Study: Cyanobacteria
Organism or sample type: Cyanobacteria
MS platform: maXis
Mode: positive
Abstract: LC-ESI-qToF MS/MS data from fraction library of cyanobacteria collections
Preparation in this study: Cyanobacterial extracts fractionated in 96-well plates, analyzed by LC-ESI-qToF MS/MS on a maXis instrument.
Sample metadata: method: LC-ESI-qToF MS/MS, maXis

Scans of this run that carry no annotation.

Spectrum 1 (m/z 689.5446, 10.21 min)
peak_mz: [221.065, 226.952, 243.094, 251.134, 261.119, 263.123, 288.920, 672.495, 680.545, 687.363]
i: [455, 1000, 545, 485, 535, 436, 555, 485, 446, 446]

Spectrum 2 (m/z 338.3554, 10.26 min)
peak_mz: [165.169, 184.898, 185.171, 195.174, 198.187, 226.216, 282.278, 321.310, 322.320, 323.330]
i: [325, 350, 405, 337, 392, 417, 478, 1000, 497, 417]

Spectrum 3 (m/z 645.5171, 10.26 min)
peak_mz: [146.078, 226.115, 252.907, 255.970, 320.862, 371.162, 576.174, 643.308, 643.404, 643.451]
i: [784, 850, 750, 817, 767, 800, 800, 900, 784, 1000]

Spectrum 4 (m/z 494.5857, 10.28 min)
peak_mz: [158.964, 210.076, 226.950, 242.287, 270.312, 288.928, 342.339, 362.928, 430.910, 471.301]
i: [527, 335, 1000, 467, 359, 509, 341, 329, 443, 323]

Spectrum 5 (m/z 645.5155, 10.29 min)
peak_mz: [136.115, 158.967, 159.967, 226.950, 305.173, 444.862, 447.917, 641.436, 643.276, 643.360]
i: [681, 725, 666, 1000, 696, 652, 725, 739, 928, 884]

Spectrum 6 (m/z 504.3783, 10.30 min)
peak_mz: [184.891, 226.950, 243.945, 256.263, 256.290, 282.886, 284.294, 367.760, 371.161, 420.223]
i: [630, 530, 490, 1000, 570, 490, 780, 520, 690, 530]

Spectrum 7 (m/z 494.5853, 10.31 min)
peak_mz: [158.964, 170.119, 175.954, 226.955, 242.280, 270.320, 323.119, 442.530, 492.389, 492.556]
i: [276, 287, 293, 1000, 320, 298, 276, 282, 326, 470]

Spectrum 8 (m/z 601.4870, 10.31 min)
peak_mz: [226.954, 227.954, 249.111, 263.130, 264.924, 386.288, 452.279, 483.297, 530.585, 598.890]
i: [477, 1000, 458, 458, 514, 421, 421, 421, 421, 495]

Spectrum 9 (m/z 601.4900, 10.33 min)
peak_mz: [91.981, 147.095, 158.964, 263.139, 288.933, 319.153, 333.141, 394.882, 583.415, 598.889]
i: [593, 629, 593, 593, 654, 728, 580, 617, 988, 1000]

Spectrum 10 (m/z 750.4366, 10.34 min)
peak_mz: [226.947, 430.934, 447.892, 518.660, 693.342, 709.378, 710.383, 711.375, 712.375, 713.391]
i: [253, 92, 89, 94, 94, 1000, 497, 291, 190, 103]

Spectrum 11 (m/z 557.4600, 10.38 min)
peak_mz: [157.121, 288.957, 509.551, 510.555, 553.869, 554.372, 554.591, 555.531, 555.571, 555.838]
i: [663, 547, 1000, 769, 516, 695, 727, 505, 642, 558]

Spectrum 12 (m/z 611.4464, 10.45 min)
peak_mz: [123.103, 336.936, 359.257, 404.919, 442.881, 497.807, 520.860, 608.954, 609.406, 609.444]
i: [469, 531, 469, 469, 823, 573, 489, 489, 604, 1000]
